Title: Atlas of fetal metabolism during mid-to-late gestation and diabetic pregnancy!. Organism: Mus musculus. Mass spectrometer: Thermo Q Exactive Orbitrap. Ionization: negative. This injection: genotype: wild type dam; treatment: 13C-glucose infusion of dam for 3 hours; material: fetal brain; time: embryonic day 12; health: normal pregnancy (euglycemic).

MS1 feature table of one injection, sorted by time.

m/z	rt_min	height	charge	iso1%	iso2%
645.212	8.07	6.0e4	-	-	-
673.242	8.07	4.2e4	-	-	-
283.103	8.07	4.1e4	-	-	-
462.147	8.07	3.8e4	-	-	-
96.981	8.07	3.0e4	-	-	-
175.036	8.12	1.9e5	-	-	-
142.049	8.12	1.3e5	-	-	-
131.081	8.12	1.3e5	-	-	-
174.102	8.12	1.0e5	-	-	-
116.005	8.12	9.4e4	-	-	-
174.070	8.12	9.3e4	-	-	-
174.007	8.12	8.3e4	-	-	-
89.042	8.12	8.3e4	-	-	-
357.104	8.12	7.3e4	-	-	-
177.039	8.12	5.3e4	-	-	-
302.067	8.12	4.2e4	-	-	-
303.070	8.12	3.4e4	-	-	-
272.052	8.12	3.3e4	-	-	-
175.017	8.12	2.6e4	-	-	-
250.143	8.12	2.5e4	-	-	-
174.063	8.17	2.3e5	-	-	-
132.023	8.17	1.7e5	-	-	-
173.977	8.17	1.6e5	-	-	-
132.011	8.17	1.4e5	-	-	-
131.988	8.17	1.1e5	-	-	-
174.024	8.17	9.7e4	-	-	-
247.038	8.17	8.5e4	-	-	-
301.063	8.17	6.0e4	-	-	-
132.019	8.17	5.9e4	-	-	-
397.127	8.17	5.8e4	-	-	-
283.096	8.17	5.6e4	-	-	-
181.013	8.17	3.6e4	-	-	-
236.076	8.17	3.2e4	-	-	-
304.076	8.17	3.1e4	-	-	-
269.088	8.17	2.6e4	-	-	-
127.997	8.17	2.3e4	-	-	-
131.033	8.22	1.5e5	-	-	-
162.039	8.22	1.3e5	-	-	-
287.048	8.22	1.2e5	-	-	-
154.010	8.22	1.1e5	-	-	-
374.083	8.22	9.0e4	-	-	-
306.049	8.22	7.1e4	-	-	-
191.008	8.22	6.7e4	-	-	-
392.094	8.22	6.6e4	-	-	-
243.097	8.22	6.2e4	-	-	-
337.076	8.22	5.0e4	-	-	-
289.055	8.22	4.8e4	-	-	-
401.014	8.22	4.0e4	-	-	-
182.041	8.22	3.7e4	-	-	-
155.014	8.22	2.8e4	-	-	-
324.056	8.22	2.1e4	-	-	-
304.042	8.27	1.7e5	1	30	-
83.012	8.27	9.0e4	-	-	-
182.954	8.27	7.4e4	-	-	-
191.048	8.27	6.3e4	-	-	-
149.032	8.27	6.0e4	-	-	-
354.070	8.27	5.4e4	-	-	-
208.045	8.27	5.0e4	-	-	-
260.022	8.27	4.9e4	-	-	-
307.052	8.27	4.7e4	-	-	-
144.028	8.27	4.1e4	-	-	-
184.951	8.27	2.8e4	-	-	-
308.097	8.27	2.7e4	-	-	-
166.042	8.27	2.4e4	-	-	-
156.101	8.27	2.2e4	-	-	-
236.172	8.27	1.6e4	-	-	-
487.097	8.32	2.3e5	1	22	-
280.102	8.32	1.8e5	-	-	-
337.039	8.32	1.2e5	-	-	-
558.061	8.32	1.2e5	1	23	-
355.050	8.32	1.0e5	-	-	-
96.976	8.32	6.4e4	-	-	-
391.030	8.32	6.0e4	-	-	-
182.896	8.32	5.6e4	-	-	-
343.018	8.32	5.4e4	-	-	-
172.956	8.32	4.9e4	-	-	-
304.059	8.32	4.4e4	-	-	-
152.979	8.32	3.5e4	-	-	-
192.987	8.32	3.0e4	-	-	-
129.033	8.32	2.8e4	-	-	-
390.979	8.32	2.7e4	-	-	-
294.992	8.32	2.4e4	-	-	-
110.023	8.32	2.0e4	-	-	-
151.038	8.32	1.7e4	-	-	-
393.092	8.38	2.3e5	1	12	-
99.007	8.38	1.8e5	-	-	-
382.040	8.38	1.7e5	-	-	-
409.041	8.38	1.6e5	-	-	-
427.051	8.38	1.6e5	-	-	-
366.041	8.38	1.2e5	-	-	-
224.022	8.38	1.2e5	1	23	-
203.066	8.38	9.2e4	-	-	-
119.024	8.38	7.5e4	-	-	-
80.973	8.38	5.6e4	-	-	-
191.045	8.38	4.7e4	-	-	-
426.052	8.38	4.4e4	-	-	-
408.044	8.38	4.3e4	-	-	-
313.002	8.38	4.2e4	-	-	-
206.065	8.38	3.2e4	-	-	-
291.011	8.38	3.0e4	-	-	-
147.076	8.38	2.8e4	-	-	-
273.000	8.38	2.5e4	-	-	-
387.076	8.38	2.5e4	-	-	-
258.037	8.43	2.2e5	-	-	-
150.993	8.43	1.9e5	-	-	-
210.062	8.43	1.3e5	-	-	-
604.127	8.43	1.2e5	-	-	-
248.040	8.43	8.8e4	-	-	-
160.023	8.43	7.6e4	-	-	-
229.082	8.43	7.5e4	-	-	-
421.114	8.43	6.3e4	-	-	-
815.162	8.43	6.2e4	-	-	-
593.075	8.43	4.9e4	-	-	-
302.994	8.43	4.0e4	-	-	-
191.025	8.43	3.7e4	-	-	-
632.149	8.43	2.9e4	-	-	-
315.048	8.43	2.6e4	-	-	-
191.000	8.43	2.3e4	-	-	-
443.044	8.48	1.6e5	-	-	-
289.993	8.48	1.1e5	-	-	-
654.079	8.48	9.5e4	-	-	-
515.052	8.48	8.5e4	1	28	-
534.062	8.48	7.9e4	-	-	-
508.058	8.48	7.7e4	-	-	-
865.114	8.48	6.8e4	-	-	-
326.037	8.48	6.3e4	-	-	-
533.063	8.48	5.4e4	-	-	-
189.050	8.48	5.4e4	-	-	-
509.056	8.48	4.5e4	-	-	-
102.968	8.48	4.5e4	-	-	-
247.983	8.48	3.0e4	-	-	-
188.018	8.48	3.0e4	-	-	-
839.087	8.48	2.9e4	-	-	-
182.946	8.48	2.5e4	-	-	-
282.044	8.48	2.0e4	-	-	-
353.034	8.48	2.0e4	-	-	-
213.077	8.48	1.9e4	-	-	-
303.535	8.53	2.4e5	2	53	-
122.023	8.53	2.3e5	1	7	-
817.106	8.53	2.3e5	1	36	20
210.017	8.53	2.2e5	-	-	-
210.019	8.53	2.1e5	-	-	-
210.036	8.53	1.6e5	-	-	-
171.039	8.53	1.1e5	-	-	-
305.542	8.53	9.8e4	1	22	-
178.033	8.53	8.4e4	-	-	-
305.040	8.53	7.5e4	-	-	-
210.013	8.53	6.9e4	-	-	-
279.034	8.53	6.8e4	-	-	-
253.012	8.53	5.1e4	-	-	-
231.997	8.53	4.8e4	-	-	-
328.044	8.53	3.8e4	-	-	-
265.985	8.53	3.6e4	-	-	-
207.050	8.53	3.6e4	-	-	-
176.027	8.53	3.4e4	-	-	-
78.950	8.53	2.4e4	-	-	-
212.506	8.53	2.3e4	-	-	-
88.002	8.53	2.1e4	-	-	-
400.085	8.53	2.0e4	-	-	-
637.054	8.58	2.3e5	1	24	-
346.054	8.58	2.1e5	1	17	-
613.136	8.58	2.0e5	1	34	13
120.028	8.58	1.4e5	-	-	-
361.016	8.58	1.2e5	-	-	-
73.028	8.58	1.2e5	-	-	-
465.999	8.58	1.1e5	1	30	-
379.026	8.58	9.7e4	-	-	-
168.989	8.58	8.4e4	-	-	-
233.076	8.58	6.2e4	-	-	-
848.089	8.58	5.2e4	-	-	-
404.058	8.58	5.2e4	-	-	-
628.053	8.58	4.8e4	-	-	-
364.025	8.58	4.2e4	-	-	-
616.146	8.58	4.1e4	-	-	-
288.004	8.58	4.1e4	-	-	-
171.999	8.58	3.2e4	-	-	-
158.923	8.58	2.9e4	-	-	-
131.024	8.58	2.8e4	-	-	-
339.055	8.58	2.1e4	-	-	-
134.959	8.58	1.7e4	-	-	-
429.030	8.63	1.7e5	1	45	-
431.036	8.63	1.3e5	1	22	-
115.049	8.63	1.0e5	-	-	-
286.032	8.63	8.1e4	-	-	-
139.966	8.63	7.0e4	-	-	-
140.026	8.63	6.7e4	-	-	-
202.070	8.63	5.9e4	-	-	-
290.966	8.63	4.1e4	-	-	-
778.073	8.63	3.7e4	-	-	-
448.002	8.63	3.3e4	-	-	-
447.988	8.63	3.3e4	-	-	-
400.053	8.63	3.2e4	-	-	-
74.031	8.63	2.4e4	-	-	-
158.080	8.63	1.7e4	-	-	-
219.976	8.69	1.8e5	-	-	-
398.128	8.69	1.3e5	1	19	-
373.027	8.69	1.0e5	-	-	-
253.049	8.69	9.4e4	-	-	-
193.026	8.69	6.2e4	-	-	-
172.023	8.69	3.6e4	-	-	-
455.572	8.69	3.3e4	-	-	-
240.017	8.69	2.8e4	-	-	-
247.064	8.69	2.4e4	-	-	-
146.026	8.69	2.0e4	-	-	-
173.044	8.69	1.4e4	-	-	-
140.006	8.74	1.8e5	-	-	-
140.004	8.74	1.6e5	-	-	-
139.991	8.74	1.6e5	-	-	-
179.996	8.74	1.1e5	-	-	-
633.082	8.74	1.1e5	-	-	-
190.034	8.74	8.9e4	-	-	-
260.087	8.74	8.6e4	-	-	-
140.055	8.74	8.4e4	-	-	-
141.007	8.74	7.1e4	-	-	-
514.046	8.74	6.6e4	-	-	-
323.076	8.74	6.6e4	-	-	-
454.569	8.74	5.7e4	-	-	-
167.995	8.74	5.6e4	-	-	-
567.038	8.74	4.9e4	-	-	-
120.018	8.74	4.4e4	-	-	-
708.056	8.74	4.2e4	-	-	-
140.021	8.74	3.7e4	-	-	-
448.110	8.74	3.6e4	-	-	-
254.696	8.74	3.0e4	-	-	-
385.061	8.74	2.8e4	-	-	-
467.088	8.74	2.7e4	-	-	-
503.996	8.74	1.9e4	-	-	-
237.090	8.74	1.9e4	-	-	-
187.096	8.74	1.7e4	-	-	-
103.029	8.80	2.2e5	-	-	-
422.048	8.80	2.2e5	-	-	-
161.992	8.80	2.0e5	-	-	-
444.030	8.80	1.7e5	-	-	-
140.028	8.80	1.4e5	-	-	-
163.023	8.80	1.4e5	-	-	-
140.016	8.80	1.2e5	-	-	-
149.026	8.80	1.1e5	-	-	-
351.098	8.80	1.1e5	-	-	-
563.065	8.80	9.3e4	-	-	-
295.080	8.80	8.2e4	-	-	-
704.084	8.80	8.1e4	-	-	-
340.995	8.80	6.9e4	-	-	-
104.033	8.80	5.9e4	-	-	-
585.049	8.80	5.6e4	-	-	-
180.003	8.80	5.3e4	-	-	-
223.993	8.80	5.3e4	-	-	-
140.053	8.80	5.0e4	-	-	-
231.026	8.80	4.9e4	-	-	-
350.048	8.80	4.2e4	-	-	-
179.990	8.80	3.9e4	-	-	-
140.001	8.80	3.8e4	-	-	-
201.050	8.80	3.6e4	-	-	-
464.094	8.80	3.2e4	-	-	-
140.070	8.80	2.8e4	-	-	-
492.115	8.80	2.5e4	-	-	-
167.008	8.80	2.4e4	-	-	-
156.065	8.80	2.3e4	-	-	-
241.959	8.80	2.2e4	-	-	-
123.018	8.80	2.0e4	-	-	-
589.020	8.80	1.8e4	-	-	-
163.013	8.80	1.8e4	-	-	-
266.087	8.85	1.6e5	1	17	-
219.061	8.85	1.3e5	-	-	-
161.007	8.85	1.1e5	-	-	-
139.993	8.85	1.0e5	-	-	-
274.139	8.85	7.7e4	-	-	-
217.987	8.85	7.7e4	-	-	-
407.105	8.85	7.2e4	-	-	-
145.032	8.85	5.0e4	-	-	-
303.093	8.85	4.7e4	-	-	-
140.018	8.85	4.1e4	-	-	-
195.968	8.85	3.8e4	-	-	-
246.024	8.85	3.6e4	-	-	-
246.072	8.85	3.5e4	-	-	-
262.024	8.85	3.2e4	-	-	-
302.999	8.85	3.1e4	-	-	-
248.076	8.85	2.9e4	-	-	-
324.993	8.85	2.0e4	-	-	-
173.080	8.85	1.5e4	-	-	-
229.010	8.90	2.2e5	1	16	14
400.987	8.90	1.3e5	-	-	-
379.006	8.90	1.2e5	-	-	-
182.008	8.90	1.1e5	-	-	-
221.059	8.90	3.3e4	-	-	-
210.032	8.90	3.0e4	-	-	-
205.034	8.90	1.8e4	-	-	-
103.002	8.95	2.3e5	-	-	-
322.043	8.95	2.2e5	-	-	-
259.969	8.95	1.7e5	-	-	-
320.073	8.95	1.4e5	-	-	-
203.066	8.95	9.9e4	-	-	-
252.038	8.95	6.9e4	-	-	-
364.064	8.95	6.4e4	-	-	-
217.045	8.95	6.4e4	-	-	-
194.995	8.95	6.3e4	-	-	-
284.007	8.95	5.9e4	-	-	-
420.019	8.95	5.0e4	-	-	-
291.011	8.95	4.9e4	-	-	-
184.987	8.95	1.9e4	-	-	-
288.995	9.01	2.3e5	-	-	-
335.964	9.01	2.3e5	-	-	-
174.945	9.01	1.9e5	-	-	-
140.915	9.01	1.7e5	-	-	-
357.946	9.01	1.5e5	-	-	-
433.940	9.01	1.3e5	-	-	-
395.998	9.01	1.2e5	-	-	-
238.893	9.01	1.1e5	-	-	-
455.922	9.01	1.1e5	-	-	-
326.987	9.01	9.2e4	-	-	-
122.905	9.01	8.4e4	-	-	-
523.996	9.01	7.7e4	-	-	-
387.115	9.01	5.6e4	-	-	-
96.956	9.01	5.2e4	-	-	-
280.034	9.01	5.2e4	-	-	-
253.996	9.01	4.7e4	-	-	-
139.005	9.01	4.5e4	-	-	-
511.960	9.01	3.8e4	-	-	-
167.000	9.01	3.5e4	-	-	-
249.148	9.01	3.4e4	-	-	-
325.182	9.01	2.7e4	-	-	-
264.071	9.06	1.4e5	-	-	-
182.995	9.06	1.4e5	-	-	-
280.012	9.06	1.2e5	-	-	-
196.949	9.06	1.2e5	-	-	-
114.999	9.06	1.1e5	-	-	-
98.972	9.06	9.7e4	-	-	-
220.882	9.06	9.0e4	-	-	-
285.017	9.06	8.8e4	-	-	-
236.901	9.06	8.7e4	-	-	-
531.916	9.06	8.6e4	-	-	-
489.991	9.06	7.8e4	-	-	-
182.954	9.06	7.4e4	-	-	-
294.926	9.06	7.3e4	-	-	-
738.980	9.06	6.0e4	-	-	-
158.923	9.06	5.7e4	-	-	-
362.048	9.06	5.3e4	-	-	-
274.980	9.06	5.2e4	-	-	-
179.080	9.06	5.2e4	-	-	-
560.137	9.06	4.8e4	-	-	-
270.027	9.06	4.6e4	-	-	-
553.899	9.06	4.6e4	-	-	-
412.867	9.06	4.4e4	-	-	-
651.874	9.06	4.2e4	-	-	-
629.893	9.06	4.2e4	-	-	-
662.985	9.06	3.6e4	-	-	-
272.946	9.06	3.4e4	-	-	-
274.938	9.06	3.3e4	-	-	-
125.023	9.06	3.0e4	-	-	-
782.140	9.06	2.5e4	-	-	-
265.041	9.11	2.1e5	-	-	-
133.055	9.11	2.0e5	-	-	-
133.999	9.11	1.7e5	-	-	-
133.003	9.11	1.7e5	-	-	-
161.044	9.11	1.6e5	-	-	-
362.011	9.11	1.6e5	-	-	-
299.013	9.11	1.5e5	-	-	-
196.893	9.11	1.4e5	-	-	-
177.002	9.11	1.4e5	-	-	-
320.065	9.11	1.4e5	-	-	-
363.018	9.11	1.3e5	-	-	-
308.056	9.11	1.3e5	-	-	-
360.007	9.11	1.2e5	-	-	-
308.990	9.11	1.2e5	-	-	-
133.021	9.11	1.2e5	-	-	-
512.819	9.11	1.2e5	-	-	-
316.952	9.11	1.1e5	-	-	-
454.974	9.11	1.0e5	-	-	-
133.974	9.11	9.5e4	-	-	-
222.060	9.11	9.5e4	-	-	-
543.027	9.11	8.9e4	-	-	-
352.888	9.11	8.4e4	-	-	-
72.991	9.11	7.9e4	-	-	-
134.977	9.11	7.2e4	-	-	-
396.989	9.11	6.5e4	-	-	-
133.995	9.11	6.4e4	-	-	-
414.844	9.11	5.9e4	-	-	-
237.979	9.11	5.8e4	-	-	-
114.988	9.11	5.7e4	-	-	-
134.998	9.11	5.5e4	-	-	-
134.006	9.11	5.0e4	-	-	-
488.874	9.11	5.0e4	-	-	-
201.036	9.11	5.0e4	-	-	-
641.003	9.11	5.0e4	-	-	-
434.861	9.11	4.9e4	-	-	-
194.914	9.11	4.5e4	-	-	-
115.006	9.11	4.2e4	-	-	-
166.973	9.11	4.1e4	-	-	-
601.985	9.11	4.1e4	-	-	-
73.019	9.11	3.9e4	-	-	-
450.067	9.11	3.8e4	-	-	-
232.978	9.11	3.6e4	-	-	-
114.969	9.11	3.3e4	-	-	-
136.948	9.11	3.1e4	-	-	-
295.022	9.11	2.9e4	-	-	-
96.982	9.11	2.6e4	-	-	-
164.953	9.11	2.5e4	-	-	-
356.859	9.11	2.3e4	-	-	-
192.050	9.17	2.2e5	-	-	-
274.024	9.17	2.2e5	-	-	-
262.031	9.17	1.8e5	1	30	-
